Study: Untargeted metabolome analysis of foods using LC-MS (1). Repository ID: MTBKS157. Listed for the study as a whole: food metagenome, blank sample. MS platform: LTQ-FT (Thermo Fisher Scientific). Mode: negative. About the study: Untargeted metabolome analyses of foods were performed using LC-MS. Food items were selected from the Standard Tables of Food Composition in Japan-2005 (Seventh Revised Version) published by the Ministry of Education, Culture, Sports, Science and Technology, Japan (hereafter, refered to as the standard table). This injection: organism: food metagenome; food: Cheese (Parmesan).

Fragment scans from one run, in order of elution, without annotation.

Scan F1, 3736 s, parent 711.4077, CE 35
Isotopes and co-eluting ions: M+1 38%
271.198 (5)
367.240 (7)
385.322 (31)
439.377 (100)

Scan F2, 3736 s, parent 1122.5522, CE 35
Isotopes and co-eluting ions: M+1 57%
374.259 (7)
489.261 (6)
733.411 (14)
746.490 (22)
747.517 (10)
913.624 (7)
957.543 (31)
1104.495 (100)

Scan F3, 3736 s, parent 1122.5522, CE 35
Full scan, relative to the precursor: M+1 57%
374.290 (9)
489.525 (6)
733.471 (16)
734.562 (7)
746.482 (21)
747.466 (19)
913.526 (11)
914.671 (7)
957.414 (30)
958.522 (18)
1060.512 (4)
1104.518 (100)
1105.531 (75)

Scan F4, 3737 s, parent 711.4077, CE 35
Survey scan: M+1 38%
243.108 (4)
271.224 (6)
367.337 (7)
385.260 (33)
386.329 (7)
439.375 (100)
440.346 (22)

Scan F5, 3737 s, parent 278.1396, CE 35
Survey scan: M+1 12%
129.999 (50)
131.167 (16)
141.946 (39)
143.093 (17)
147.023 (13)
148.039 (11)
216.152 (52)
217.127 (100)
235.156 (5)
261.260 (45)

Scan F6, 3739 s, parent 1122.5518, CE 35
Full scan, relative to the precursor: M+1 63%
374.285 (10)
489.351 (7)
733.522 (13)
746.439 (19)
747.548 (7)
913.590 (12)
957.441 (26)
1060.563 (5)
1104.560 (100)

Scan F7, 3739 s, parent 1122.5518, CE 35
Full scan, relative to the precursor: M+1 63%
374.216 (9)
489.300 (6)
733.465 (13)
734.477 (5)
746.479 (22)
747.489 (16)
913.474 (12)
914.501 (6)
957.471 (28)
958.477 (15)
1060.682 (5)
1104.565 (100)
1105.634 (66)

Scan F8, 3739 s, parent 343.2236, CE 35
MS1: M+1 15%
115.946 (61)
130.001 (7)
185.203 (6)
208.148 (31)
212.190 (6)
226.166 (100)
229.129 (10)
299.233 (20)
325.312 (6)

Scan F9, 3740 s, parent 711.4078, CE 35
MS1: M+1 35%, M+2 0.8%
271.228 (7)
367.308 (6)
385.282 (38)
386.353 (8)
439.382 (100)
440.353 (21)

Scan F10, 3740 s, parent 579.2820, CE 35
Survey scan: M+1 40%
293.210 (28)
294.144 (21)
311.174 (100)
312.233 (5)
365.251 (8)
464.290 (6)
535.522 (6)

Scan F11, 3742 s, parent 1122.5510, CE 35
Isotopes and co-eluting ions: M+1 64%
374.253 (9)
489.292 (6)
733.457 (14)
734.437 (5)
746.453 (18)
747.481 (15)
913.506 (14)
914.497 (5)
957.428 (27)
958.507 (11)
1060.594 (4)
1104.500 (100)
1105.562 (58)

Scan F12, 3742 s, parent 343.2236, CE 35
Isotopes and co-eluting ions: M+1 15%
115.998 (56)
129.974 (9)
185.192 (8)
208.160 (29)
226.059 (100)
229.268 (10)
299.212 (17)
325.254 (6)

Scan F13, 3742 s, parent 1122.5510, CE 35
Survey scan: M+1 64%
374.301 (6)
733.373 (5)
734.459 (9)
746.489 (6)
747.494 (15)
748.414 (10)
914.521 (10)
957.574 (7)
958.523 (24)
959.436 (8)
1105.536 (100)
1106.599 (39)

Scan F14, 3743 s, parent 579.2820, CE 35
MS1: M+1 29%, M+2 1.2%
293.155 (20)
294.124 (18)
311.243 (100)
312.193 (4)
365.052 (4)
464.153 (7)
535.437 (4)

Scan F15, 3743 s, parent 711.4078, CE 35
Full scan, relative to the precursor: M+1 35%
271.146 (5)
367.245 (5)
385.256 (36)
386.382 (7)
439.366 (100)
440.426 (21)

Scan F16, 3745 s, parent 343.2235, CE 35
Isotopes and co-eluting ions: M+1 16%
115.947 (60)
130.016 (4)
185.204 (6)
208.180 (30)
226.102 (100)
229.208 (10)
299.257 (19)
325.253 (5)

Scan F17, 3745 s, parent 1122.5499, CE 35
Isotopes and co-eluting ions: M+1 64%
374.151 (7)
733.484 (4)
734.463 (10)
746.479 (7)
747.453 (17)
748.453 (10)
914.494 (9)
957.678 (7)
958.499 (22)
959.521 (6)
1105.531 (100)
1106.603 (30)

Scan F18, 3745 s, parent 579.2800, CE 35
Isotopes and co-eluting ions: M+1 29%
276.246 (5)
293.122 (19)
294.185 (11)
311.235 (100)

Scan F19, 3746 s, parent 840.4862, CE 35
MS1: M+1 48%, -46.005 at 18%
340.228 (5)
471.471 (9)
482.502 (11)
483.249 (5)
492.330 (8)
579.457 (14)
665.587 (10)
669.382 (14)
691.506 (6)
709.512 (100)
710.471 (5)
796.607 (4)

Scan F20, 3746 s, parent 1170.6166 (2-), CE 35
477.270 (99)
680.969 (47)
742.558 (41)
809.461 (60)
914.139 (100)
944.837 (20)
1026.310 (24)
1148.406 (83)
1150.548 (72)
1569.716 (36)
1725.723 (33)
1866.958 (29)
1882.410 (22)
1944.428 (76)
1963.385 (43)
1975.404 (29)
1982.430 (41)
1992.440 (25)

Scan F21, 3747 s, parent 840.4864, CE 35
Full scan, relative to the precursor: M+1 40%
471.321 (7)
482.350 (12)
492.444 (6)
538.444 (5)
570.395 (6)
579.551 (13)
665.478 (16)
669.539 (13)
709.477 (100)

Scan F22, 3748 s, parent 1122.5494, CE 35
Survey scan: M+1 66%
374.314 (5)
489.284 (5)
733.455 (5)
734.430 (9)
746.368 (5)
747.464 (18)
748.443 (10)
805.532 (4)
914.545 (8)
957.766 (9)
958.497 (23)
959.504 (7)
1061.577 (6)
1105.545 (100)
1106.594 (40)

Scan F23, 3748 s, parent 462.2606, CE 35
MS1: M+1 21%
164.112 (14)
198.127 (4)
201.062 (4)
208.083 (9)
242.148 (100)
243.263 (10)
277.223 (16)
287.302 (6)
329.310 (4)
331.171 (5)
346.327 (9)
373.282 (5)
390.358 (6)
418.288 (18)
426.233 (9)

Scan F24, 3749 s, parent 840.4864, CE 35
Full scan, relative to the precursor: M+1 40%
340.285 (4)
471.421 (6)
482.379 (12)
483.421 (6)
492.513 (9)
579.440 (12)
665.461 (12)
666.506 (5)
669.477 (10)
670.496 (4)
709.472 (100)
710.547 (38)

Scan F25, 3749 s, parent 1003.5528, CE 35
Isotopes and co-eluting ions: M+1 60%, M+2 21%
645.431 (13)
655.433 (21)
669.584 (9)
748.676 (5)
768.540 (14)
828.536 (16)
854.492 (8)
872.481 (100)

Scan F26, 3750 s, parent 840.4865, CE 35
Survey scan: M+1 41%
471.354 (6)
482.390 (15)
492.415 (9)
579.524 (12)
665.544 (17)
669.473 (12)
709.444 (100)

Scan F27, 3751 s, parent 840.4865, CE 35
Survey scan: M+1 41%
471.373 (6)
482.332 (13)
483.435 (5)
492.483 (9)
538.346 (6)
579.379 (13)
580.576 (5)
665.495 (15)
666.541 (6)
669.458 (13)
670.419 (5)
709.471 (100)
710.439 (38)

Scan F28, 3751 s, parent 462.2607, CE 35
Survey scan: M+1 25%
163.990 (14)
208.219 (8)
235.122 (5)
242.063 (100)
243.126 (12)
277.255 (19)
329.342 (4)
330.713 (7)
346.320 (5)
418.262 (21)
426.294 (9)

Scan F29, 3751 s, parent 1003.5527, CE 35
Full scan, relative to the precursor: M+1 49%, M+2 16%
645.386 (18)
646.379 (7)
655.474 (21)
669.419 (10)
722.496 (4)
742.551 (7)
768.513 (13)
828.508 (19)
854.439 (9)
872.553 (100)

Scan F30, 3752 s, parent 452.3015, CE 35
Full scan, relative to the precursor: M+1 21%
146.926 (7)
152.865 (9)
281.320 (10)
320.104 (10)
324.284 (11)
338.136 (8)
350.091 (6)
384.469 (4)
385.100 (5)
406.228 (100)
407.984 (20)
409.271 (15)
414.307 (13)
415.357 (5)
416.187 (48)
422.167 (8)
432.329 (4)
434.290 (8)

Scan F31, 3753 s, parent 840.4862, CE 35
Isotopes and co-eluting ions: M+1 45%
471.319 (9)
482.421 (15)
483.382 (6)
492.437 (6)
579.439 (14)
665.515 (14)
666.495 (6)
669.506 (10)
670.581 (5)
709.461 (100)
710.474 (37)

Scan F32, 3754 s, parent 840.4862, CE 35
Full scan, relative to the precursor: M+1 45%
472.348 (5)
482.433 (5)
483.478 (8)
493.461 (6)
579.441 (5)
580.517 (13)
666.480 (13)
670.509 (8)
709.460 (18)
710.481 (100)
711.434 (21)

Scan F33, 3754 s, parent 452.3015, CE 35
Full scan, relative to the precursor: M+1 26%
229.102 (12)
281.323 (15)
282.307 (18)
323.210 (25)
350.019 (12)
353.393 (15)
356.171 (15)
362.262 (20)
364.172 (14)
384.296 (14)
390.226 (26)
394.819 (17)
405.428 (12)
406.444 (100)
414.425 (49)
416.230 (95)
434.178 (38)
438.116 (12)

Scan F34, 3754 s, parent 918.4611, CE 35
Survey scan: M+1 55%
487.363 (5)
674.376 (18)
789.466 (100)
900.426 (27)

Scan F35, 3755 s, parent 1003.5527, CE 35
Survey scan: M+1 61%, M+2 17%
645.446 (15)
655.604 (14)
669.384 (6)
722.565 (5)
742.485 (6)
748.655 (5)
768.514 (9)
828.569 (15)
854.161 (7)
854.762 (4)
872.528 (100)

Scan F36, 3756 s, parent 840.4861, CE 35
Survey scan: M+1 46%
471.379 (5)
472.455 (6)
482.439 (6)
483.379 (12)
493.423 (5)
579.416 (4)
580.470 (14)
666.477 (13)
670.550 (10)
692.489 (5)
709.583 (27)
710.480 (100)
711.443 (24)

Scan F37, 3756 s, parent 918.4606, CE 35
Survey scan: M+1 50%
359.092 (5)
674.444 (21)
789.539 (100)
874.585 (5)
900.527 (31)

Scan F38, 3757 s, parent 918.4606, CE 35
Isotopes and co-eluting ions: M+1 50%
359.237 (5)
415.270 (4)
674.442 (17)
675.533 (23)
789.466 (73)
790.527 (100)
874.590 (4)
875.584 (5)
900.395 (18)
901.431 (33)

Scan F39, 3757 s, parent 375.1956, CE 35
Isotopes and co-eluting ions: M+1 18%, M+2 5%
130.040 (12)
148.005 (100)
208.123 (15)
217.250 (10)
226.117 (59)
244.230 (10)
261.298 (13)
283.199 (7)
303.139 (5)
305.055 (5)
317.191 (4)
327.192 (38)
329.228 (16)
331.226 (61)
339.313 (8)
341.380 (4)
357.205 (26)

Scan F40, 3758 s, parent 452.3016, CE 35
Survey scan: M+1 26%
162.976 (10)
212.100 (16)
251.312 (11)
340.165 (17)
356.103 (14)
364.301 (8)
370.180 (22)
384.057 (22)
406.207 (100)
408.283 (10)
409.212 (26)
414.351 (100)
416.148 (71)
417.227 (45)
424.445 (12)
432.995 (36)
434.158 (55)
435.159 (24)

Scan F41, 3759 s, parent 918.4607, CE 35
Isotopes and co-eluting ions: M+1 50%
359.244 (5)
674.361 (24)
789.496 (100)
856.440 (4)
874.446 (4)
900.418 (25)

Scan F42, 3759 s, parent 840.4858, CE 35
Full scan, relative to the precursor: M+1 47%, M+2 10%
471.406 (4)
472.450 (5)
482.466 (7)
483.389 (12)
493.518 (6)
579.480 (6)
580.514 (11)
666.548 (14)
670.477 (9)
709.514 (17)
710.471 (100)
711.455 (24)

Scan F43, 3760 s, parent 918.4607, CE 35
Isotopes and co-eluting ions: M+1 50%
359.153 (7)
674.470 (19)
675.395 (17)
789.445 (98)
790.489 (100)
857.628 (4)
874.594 (6)
900.435 (20)
901.522 (32)

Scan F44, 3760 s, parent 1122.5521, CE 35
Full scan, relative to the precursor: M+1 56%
374.336 (10)
489.505 (6)
715.664 (4)
733.483 (14)
746.498 (16)
747.678 (7)
913.438 (9)
957.556 (26)
1060.639 (5)
1104.536 (100)

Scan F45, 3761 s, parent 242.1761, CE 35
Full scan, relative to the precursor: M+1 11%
181.100 (85)
224.315 (7)
225.224 (100)

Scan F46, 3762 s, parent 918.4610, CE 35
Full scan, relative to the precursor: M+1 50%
359.198 (5)
674.390 (22)
675.446 (11)
789.447 (100)
790.435 (78)
856.485 (4)
875.530 (5)
900.423 (27)
901.402 (20)

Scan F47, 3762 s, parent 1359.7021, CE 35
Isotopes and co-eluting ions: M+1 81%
721.445 (4)
1130.685 (7)
1138.513 (11)
1226.618 (10)
1244.581 (100)
1341.667 (66)

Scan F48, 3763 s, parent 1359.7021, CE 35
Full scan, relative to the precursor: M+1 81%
636.439 (4)
721.424 (5)
836.541 (4)
1130.593 (6)
1138.623 (11)
1139.647 (8)
1226.609 (8)
1227.740 (7)
1244.661 (100)
1245.609 (65)
1341.545 (59)
1342.677 (43)

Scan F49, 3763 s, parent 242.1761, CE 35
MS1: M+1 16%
181.130 (78)
198.158 (5)
224.112 (6)
225.191 (100)

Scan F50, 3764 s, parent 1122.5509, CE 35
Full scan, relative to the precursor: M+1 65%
374.398 (11)
715.552 (6)
728.353 (4)
733.499 (10)
746.415 (22)
747.438 (25)
804.517 (7)
858.602 (5)
885.437 (7)
913.227 (8)
957.436 (14)
1060.296 (7)
1104.041 (10)
1104.647 (100)

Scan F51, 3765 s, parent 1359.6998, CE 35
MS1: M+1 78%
836.451 (5)
1130.591 (7)
1138.669 (13)
1226.669 (8)
1244.596 (100)
1341.573 (63)

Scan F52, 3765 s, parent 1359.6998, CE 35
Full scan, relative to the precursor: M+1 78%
636.401 (5)
766.430 (4)
836.465 (4)
1130.526 (7)
1131.602 (7)
1138.580 (7)
1139.665 (12)
1226.575 (9)
1227.644 (9)
1244.594 (100)
1245.599 (97)
1341.605 (68)
1342.604 (64)

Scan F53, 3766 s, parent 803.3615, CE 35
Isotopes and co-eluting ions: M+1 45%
244.074 (12)
443.234 (4)
487.338 (6)
558.313 (7)
559.337 (17)
674.473 (100)
697.632 (7)
741.501 (10)
757.007 (4)
759.578 (5)
785.348 (18)

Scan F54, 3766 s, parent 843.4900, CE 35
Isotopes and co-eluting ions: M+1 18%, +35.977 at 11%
472.467 (5)
473.385 (7)
482.353 (4)
483.366 (11)
484.456 (6)
493.436 (5)
579.589 (4)
580.423 (8)
581.397 (8)
666.607 (9)
667.678 (17)
670.318 (4)
671.559 (10)
693.631 (5)
709.491 (10)
710.505 (33)
711.466 (100)
712.460 (19)

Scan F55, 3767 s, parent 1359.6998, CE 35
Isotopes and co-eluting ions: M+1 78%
1131.588 (7)
1132.592 (6)
1139.577 (13)
1140.597 (6)
1227.693 (9)
1245.045 (31)
1245.669 (100)
1246.625 (49)
1342.551 (73)
1343.591 (35)

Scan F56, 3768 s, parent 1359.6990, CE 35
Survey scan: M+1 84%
1130.625 (7)
1138.573 (13)
1226.620 (8)
1244.672 (100)
1341.579 (61)

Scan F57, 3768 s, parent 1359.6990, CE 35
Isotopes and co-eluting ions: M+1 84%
836.519 (5)
1130.527 (9)
1131.670 (5)
1138.585 (16)
1139.660 (6)
1226.675 (7)
1244.623 (100)
1245.630 (67)
1341.571 (59)
1342.593 (38)

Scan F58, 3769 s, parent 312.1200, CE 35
146.002 (21)
147.007 (16)
164.046 (31)
176.114 (58)
250.144 (100)
294.150 (9)

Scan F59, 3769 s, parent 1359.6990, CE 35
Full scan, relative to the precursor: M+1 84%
1131.605 (5)
1139.584 (8)
1140.689 (5)
1227.636 (6)
1245.554 (100)
1246.633 (40)
1342.022 (4)
1342.641 (54)
1343.647 (24)

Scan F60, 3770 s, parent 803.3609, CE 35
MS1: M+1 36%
244.101 (8)
487.299 (7)
515.376 (5)
559.515 (6)
674.374 (100)
741.481 (5)
759.589 (4)
785.127 (23)

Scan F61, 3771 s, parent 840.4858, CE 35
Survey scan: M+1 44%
471.369 (8)
482.402 (14)
492.506 (9)
579.433 (14)
665.476 (19)
669.481 (12)
691.541 (5)
709.456 (100)

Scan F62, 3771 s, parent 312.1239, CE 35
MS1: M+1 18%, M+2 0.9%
146.017 (12)
147.013 (11)
164.016 (26)
176.106 (53)
250.134 (100)
294.131 (8)

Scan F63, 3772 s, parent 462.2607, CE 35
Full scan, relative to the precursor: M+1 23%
198.053 (6)
242.130 (100)
243.268 (9)
277.213 (8)
287.292 (8)
329.284 (6)
390.210 (4)
426.245 (5)

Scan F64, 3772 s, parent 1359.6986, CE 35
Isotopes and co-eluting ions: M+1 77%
1131.583 (6)
1139.638 (9)
1227.650 (7)
1244.790 (10)
1245.646 (100)
1246.640 (24)
1342.583 (63)
1343.669 (16)

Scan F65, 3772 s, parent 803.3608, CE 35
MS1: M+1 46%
244.078 (8)
487.269 (6)
558.808 (7)
559.421 (12)
624.396 (4)
644.497 (5)
674.427 (100)
741.473 (5)
767.448 (6)
785.332 (25)

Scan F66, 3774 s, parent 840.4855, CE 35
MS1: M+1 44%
471.326 (6)
482.437 (13)
492.481 (5)
579.507 (14)
665.466 (15)
669.461 (12)
709.457 (100)

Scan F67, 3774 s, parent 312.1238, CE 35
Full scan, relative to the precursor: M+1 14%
146.015 (15)
146.982 (13)
164.002 (26)
176.098 (54)
250.148 (100)
294.058 (9)

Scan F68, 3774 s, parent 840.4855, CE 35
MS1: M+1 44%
471.348 (8)
482.424 (13)
483.406 (6)
492.462 (8)
579.446 (17)
580.508 (4)
665.480 (14)
666.577 (6)
669.487 (12)
670.579 (4)
691.559 (4)
709.446 (100)
710.460 (40)

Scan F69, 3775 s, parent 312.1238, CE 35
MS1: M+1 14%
146.034 (17)
147.019 (17)
164.048 (29)
165.062 (5)
176.034 (58)
177.069 (11)
225.187 (5)
250.164 (100)
251.171 (37)
269.168 (5)
294.140 (8)

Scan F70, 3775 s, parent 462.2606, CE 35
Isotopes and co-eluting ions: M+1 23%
242.099 (100)
243.247 (12)
277.233 (6)
329.366 (9)
390.339 (7)
418.180 (5)
444.290 (4)

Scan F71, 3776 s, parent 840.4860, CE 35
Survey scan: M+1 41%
340.305 (4)
471.343 (9)
482.420 (12)
492.433 (7)
538.404 (4)
579.473 (13)
665.486 (16)
669.530 (15)
709.424 (100)

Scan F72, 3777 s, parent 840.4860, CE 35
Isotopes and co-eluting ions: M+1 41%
471.368 (6)
482.379 (13)
483.363 (6)
492.392 (9)
579.458 (13)
665.518 (14)
666.484 (5)
669.389 (11)
709.484 (100)
710.501 (32)

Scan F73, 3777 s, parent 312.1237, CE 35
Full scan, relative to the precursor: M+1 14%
146.096 (16)
147.030 (16)
164.077 (26)
176.041 (54)
177.138 (8)
250.158 (100)
251.155 (24)
294.126 (9)

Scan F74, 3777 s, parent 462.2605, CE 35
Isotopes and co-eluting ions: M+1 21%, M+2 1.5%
235.188 (7)
242.095 (100)
243.237 (9)
277.219 (8)
287.118 (10)
329.370 (7)
390.253 (7)
418.505 (7)
426.205 (5)
